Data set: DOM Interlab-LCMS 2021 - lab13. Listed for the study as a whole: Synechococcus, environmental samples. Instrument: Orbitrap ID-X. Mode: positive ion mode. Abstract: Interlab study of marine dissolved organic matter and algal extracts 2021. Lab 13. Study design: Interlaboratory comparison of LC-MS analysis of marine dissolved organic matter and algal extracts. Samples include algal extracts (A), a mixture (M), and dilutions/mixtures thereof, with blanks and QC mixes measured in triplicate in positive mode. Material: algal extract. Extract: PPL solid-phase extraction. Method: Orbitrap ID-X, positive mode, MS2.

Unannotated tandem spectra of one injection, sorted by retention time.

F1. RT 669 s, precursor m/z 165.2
strong (>30%): 165.2
medium (5-30%): 122.2 150.2 107.1 95.1
weak (<5%): 79.1 107.2 165.3 135.2 107.2 109.2 105.1 125.2 105.1 92.1 120.1 124.2 110.0 64.1 67.0 155.9 107.1

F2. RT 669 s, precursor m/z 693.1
strong (>30%): 495.8 496.8
medium (5-30%): 227.4 245.4 251.4 325.6 125.2 189.3 155.3 171.3
weak (<5%): 97.2 326.6 233.4 252.5 223.4 109.2 228.4 205.4 513.9 693.2

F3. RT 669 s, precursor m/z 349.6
strong (>30%): 349.6 217.4 235.4 69.1 271.5 83.2 81.2 109.2 95.2 85.2 97.2 133.2
medium (5-30%): 147.3 123.2 113.2 161.3 349.7 146.8

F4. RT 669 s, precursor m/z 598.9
strong (>30%): 263.5 245.5 337.6
medium (5-30%): 355.6 95.2 264.5 81.2 109.2 246.5 161.3 563.8 123.2 121.2 338.6 163.3 133.2 175.3
weak (<5%): 564.9 350.7 191.2 598.9

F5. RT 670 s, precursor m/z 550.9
strong (>30%): 353.6 354.6
medium (5-30%): 279.5 183.3 153.3 251.5 173.5
weak (<5%): 371.6 261.5 280.5 95.2 233.5 169.3 135.3 81.2 372.7 550.8 121.2 550.9

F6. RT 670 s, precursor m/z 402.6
strong (>30%): 281.4 185.3 335.5
medium (5-30%): 109.2 303.5 125.2 265.4 313.5 385.6 169.2 123.2 317.5 402.7 151.2 349.5 275.4 153.2 125.2 146.9

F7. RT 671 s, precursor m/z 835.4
strong (>30%): 835.4 174.3
medium (5-30%): 673.2 674.2 313.6 173.5 156.3 583.0 602.0 818.4 601.0 817.4 184.3 514.9 637.1 234.4 314.6 655.1 515.9
weak (<5%): 656.1 584.0 175.3 252.4 326.5 677.1 344.5 138.2 763.3 557.0 678.1 764.3 92.9 92.9 92.8 130.2 704.0

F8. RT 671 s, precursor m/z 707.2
strong (>30%): 545.0 707.2 546.0 173.5
medium (5-30%): 313.6 309.5 154.3 306.5 172.3 246.4 383.6 484.9 196.3 545.8 228.4 288.5 327.5 485.9 184.3 314.6 109.2
weak (<5%): 526.9 509.9 325.6 707.1 408.8 689.1 527.5 414.0 544.9

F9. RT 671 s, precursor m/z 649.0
strong (>30%): 355.6 613.9 263.5 649.1
medium (5-30%): 245.5 356.6 581.9 486.9 337.6 614.9 264.5 563.8 281.5 146.8 156.3 123.2 582.9 81.2 313.6 95.2 83.2 325.6 121.2 161.3 487.9 146.9 451.8 426.1 146.9 387.7
weak (<5%): 329.0 505.5 191.2 563.8 617.6 541.9

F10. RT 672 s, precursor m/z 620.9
strong (>30%): 155.2
medium (5-30%): 241.3 173.5 173.5 156.2 259.4 345.5 327.5 431.6
weak (<5%): 199.0 320.5 113.5 192.6 89.3 210.4 150.9 447.0 584.0 146.1 100.2 123.2 120.9 119.9

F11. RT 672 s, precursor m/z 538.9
strong (>30%): 235.4 217.4 327.6 173.5 95.2
medium (5-30%): 309.5 236.4 81.2 109.2 218.4 173.5 135.3 328.6 161.3 127.2 151.3 503.8 538.8 163.9 386.3 504.8 272.0 426.4

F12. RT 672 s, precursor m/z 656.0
strong (>30%): 483.8
medium (5-30%): 484.9 189.3 125.2 227.4 97.2 656.0 171.3 95.2
weak (<5%): 173.5 109.2 146.9 81.2 228.4 245.4 83.2 135.2 238.5 146.8 107.2 237.5 343.9 194.0 156.1 132.1 220.1 523.6 154.1

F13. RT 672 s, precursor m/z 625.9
strong (>30%): 625.9 281.4 367.5
medium (5-30%): 173.5 173.5 539.7 453.6 195.3 368.5 454.6 282.4
weak (<5%): 544.3 223.1 95.2 374.6 240.6 195.9 310.2 119.5 134.6 108.6 114.7

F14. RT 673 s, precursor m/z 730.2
strong (>30%): 730.2 137.2
medium (5-30%): 173.5 730.1 415.7 433.7 152.2 434.7 416.7
weak (<5%): 173.5 533.8 138.2 469.8 462.8 125.2 448.7 298.4 327.6 703.4 568.0 125.0 93.2 105.6 86.0 142.9 613.4 527.8 209.3 82.4 439.3 95.2 85.4 118.3 152.2 95.8 94.8

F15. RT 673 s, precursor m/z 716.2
strong (>30%): 313.6 184.3 557.0 300.5 538.9 314.6
medium (5-30%): 558.0 521.8 365.6 539.9 455.8 231.4 244.4
weak (<5%): 146.9 684.0 226.4 185.3 95.2 456.8 213.3 457.8 208.3 348.3 173.5 217.4 239.5 610.6 385.4 146.9 146.8 253.3 149.1 337.7 146.8 286.0

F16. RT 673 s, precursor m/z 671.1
strong (>30%): 329.6 311.6 237.5 219.4
medium (5-30%): 121.2 312.6 330.6 135.3 238.5 85.1 145.2 255.5 91.1 163.2 97.1 81.2 149.3 95.2 137.3 83.2 127.2
weak (<5%): 115.2

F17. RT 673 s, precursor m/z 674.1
strong (>30%): 484.9 173.5 312.6 238.5 237.5 330.6
medium (5-30%): 311.6 220.4 485.9 329.6 674.1 332.6 239.5 331.6 121.2 313.6 483.8 674.0 85.1 314.6 219.4 125.2 674.0 91.1 145.2 614.9 97.1 599.8 383.2 352.7 131.9 228.8 169.1 130.0 424.2 243.0

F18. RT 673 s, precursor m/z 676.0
strong (>30%): 676.0
medium (5-30%): 513.8 514.8
weak (<5%): 482.9 501.0

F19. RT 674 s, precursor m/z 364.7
strong (>30%): 364.7 196.4 86.2
medium (5-30%): 173.5 197.4 210.4
weak (<5%): 69.1 210.4 81.2 193.3 89.1 151.2 364.6 83.2 72.2 95.2 109.2 316.8 143.2 317.1 77.0

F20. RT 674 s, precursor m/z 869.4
strong (>30%): 509.9 510.9 259.4 325.6
medium (5-30%): 173.5 173.5 326.6 251.4 227.4 260.4 155.3 125.2 495.8 252.5
weak (<5%): 313.6 223.4 527.9 185.3 203.3 869.4 581.5 97.2 869.4 771.9 445.3 245.7 177.1 120.9 91.1

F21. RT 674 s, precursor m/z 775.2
strong (>30%): 173.5 313.6 513.9
medium (5-30%): 514.9 275.4 775.3 775.2 730.0 767.8 235.0 409.0 339.6 202.0 689.7 235.5 516.3 347.3 225.7 109.2 228.6 180.5 162.7 212.2 139.9 209.0 145.9 141.2 90.7 106.3 136.8
weak (<5%): 92.6 98.4

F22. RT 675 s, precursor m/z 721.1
strong (>30%): 721.1 495.9
medium (5-30%): 523.8 505.9 253.4 558.9 676.0 313.6 146.8 325.6 173.5 257.4 271.4 339.6 721.2 524.9 173.5 95.2 146.8 227.4 183.3 90.2 94.4 450.0 110.5 478.7 115.7 123.6

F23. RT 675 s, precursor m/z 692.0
strong (>30%): 495.8
medium (5-30%): 227.4 245.4 325.6 205.4 173.5 184.3 251.4 692.0 125.2 121.2 269.5 139.2 81.2 109.2 173.5
weak (<5%): 171.3 233.4 495.9 692.2 530.0 513.9 562.5 347.7 562.3 191.9 117.0

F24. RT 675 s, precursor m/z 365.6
strong (>30%): 365.6
medium (5-30%): 365.7 86.2
weak (<5%): 197.4 87.2 196.4 173.5 365.7 173.5 193.3 365.6 210.4 72.2 211.4 109.2 210.4 304.7 138.8 358.8 152.0 77.1 61.9 309.0 79.9 186.0 67.0

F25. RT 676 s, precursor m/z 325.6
strong (>30%): 125.2 325.6 251.4 81.2 95.2 109.2 121.2 135.3 67.1
medium (5-30%): 97.2 107.2 173.5 93.2 79.1 155.3 69.1
weak (<5%): 262.2

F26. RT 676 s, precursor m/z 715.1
strong (>30%): 355.6 137.2 117.2 356.6
medium (5-30%): 715.2 553.0 419.7 433.7 405.7 387.6 447.7 95.2
weak (<5%): 263.5 220.4 245.5 313.6 415.7 163.2 121.2 251.5 145.2 85.1 552.0 715.1 517.9 91.1 221.4 83.2 715.1 551.0 517.8 146.9 146.8 146.9 218.9 617.8

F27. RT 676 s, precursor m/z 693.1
strong (>30%): 495.8 496.8 227.4
medium (5-30%): 184.3 245.4 325.6 205.4 189.3 121.2 251.4 173.5 109.2 135.3 228.4 125.2 246.4 269.5 233.4
weak (<5%): 448.8

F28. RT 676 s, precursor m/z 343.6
strong (>30%): 325.6 125.2 251.4 81.2 173.5 95.2 109.2
medium (5-30%): 107.2 93.2 121.2 343.7 165.3 97.2 233.4 135.3 343.5 205.4 161.2 165.9 263.1 195.8

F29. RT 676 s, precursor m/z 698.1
strong (>30%): 698.1 355.6
medium (5-30%): 117.2 511.8 482.8 245.4 356.6 536.9 429.6 509.8 698.2 312.6 227.4
weak (<5%): 206.3 173.5 146.9 125.2 311.6 81.2 146.8 246.4 146.9 638.8 500.9 556.0 137.2 143.9 301.7 107.8 145.0 126.7 567.5 96.3 263.9 192.9

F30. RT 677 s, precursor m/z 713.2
strong (>30%): 551.0 713.2 220.4 552.0
medium (5-30%): 313.6 312.5 238.4 173.5 294.5 314.6 221.4
weak (<5%): 313.5 192.3 95.2 533.9 173.5 239.4 532.9 295.5 109.2 81.2 475.8 424.7 283.7 358.0 91.1 168.2 229.8

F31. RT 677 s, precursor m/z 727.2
strong (>30%): 565.0 727.2 566.0
medium (5-30%): 313.6 234.4 173.5 326.5 252.4 314.6
weak (<5%): 727.1 308.5 173.5 327.5 137.2 654.4 97.1 109.2 632.4 89.7 196.4 103.2 185.6 171.6 456.7 128.8

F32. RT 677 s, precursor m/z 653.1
strong (>30%): 281.4 394.6
medium (5-30%): 282.4 507.8 173.5 395.6 327.6 427.7 146.3 259.5 455.8 366.6 146.9 146.8 536.6 146.9 203.3 421.1 219.4 279.5 135.4 253.3
weak (<5%): 90.6 165.9 158.2 122.8 146.8

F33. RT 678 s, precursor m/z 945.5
strong (>30%): 622.1 621.1 784.3 945.5 783.3
medium (5-30%): 290.5 313.6 308.5 382.6 173.5
weak (<5%): 314.6 105.2 364.6 105.2 383.6 291.5 309.5 365.6 97.1 604.1 127.2

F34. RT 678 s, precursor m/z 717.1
strong (>30%): 455.8 313.6 456.8 217.4
medium (5-30%): 717.2 314.6 239.5 125.2 137.2 539.8 682.1 443.6 97.2 95.2 173.5
weak (<5%): 683.1 331.6 109.2 218.4 83.2 143.2 540.8 240.5 85.2 434.7 717.1 420.7 191.2 419.7 448.7

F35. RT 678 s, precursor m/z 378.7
strong (>30%): 378.7 196.4
medium (5-30%): 100.2 347.5 210.4 329.5 301.5 285.4 250.3 245.4
weak (<5%): 378.6 197.4 348.5 330.5 361.6 173.5 232.3 170.0 74.0 302.1 92.0 120.0 90.0

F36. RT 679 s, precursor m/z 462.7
strong (>30%): 69.1 153.2 155.2
medium (5-30%): 173.5 173.5 431.7
weak (<5%): 279.5 462.9 70.1 101.2 156.2 462.7 81.2 241.3 109.2 95.2 462.7 123.2 87.1 462.8 83.2 125.2 311.6 443.9 443.9 99.0 393.9

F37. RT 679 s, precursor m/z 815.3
strong (>30%): 815.3 653.1 654.1
medium (5-30%): 635.1 313.6 304.5 636.1 322.5 173.5
weak (<5%): 396.6 554.0 146.9 378.6 617.1 409.2 798.3 397.6 173.5 418.9 281.9 367.2 125.2 304.3 732.2 146.9 195.7 146.9 147.7 146.8 146.8 122.0 160.5 153.1 110.0 127.7 90.6

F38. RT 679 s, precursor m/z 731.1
strong (>30%): 533.9 245.4 363.6 227.4 534.9 515.8 189.3
medium (5-30%): 731.2 364.6 173.5 125.2 516.8 479.8 137.2 97.2 309.6 246.4 235.4 345.6 217.4 171.3 83.2 228.4
weak (<5%): 480.8 570.0 731.1 479.8 497.8 664.0 434.7 696.1 433.7 265.1 97.9 643.3 161.9

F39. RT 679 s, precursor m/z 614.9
strong (>30%): 353.6 579.9 279.5 169.3
medium (5-30%): 580.9 173.5 354.6 81.2 95.2 109.2 153.3 89.1 183.3 415.7 133.2 127.2 251.5 135.3
weak (<5%): 261.5 280.7 547.2 548.7 149.9 97.1 422.5 611.9 76.9 155.9

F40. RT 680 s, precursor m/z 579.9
strong (>30%): 579.9 279.5 169.3 353.6 109.2
medium (5-30%): 81.2 183.3 280.5 95.2 579.9 123.2 301.4 297.5 251.5 173.5 121.2 153.3 127.2 561.8 169.3 543.8 146.8 109.1 133.1 128.8 247.1 302.4 85.1 146.9 146.8 309.9
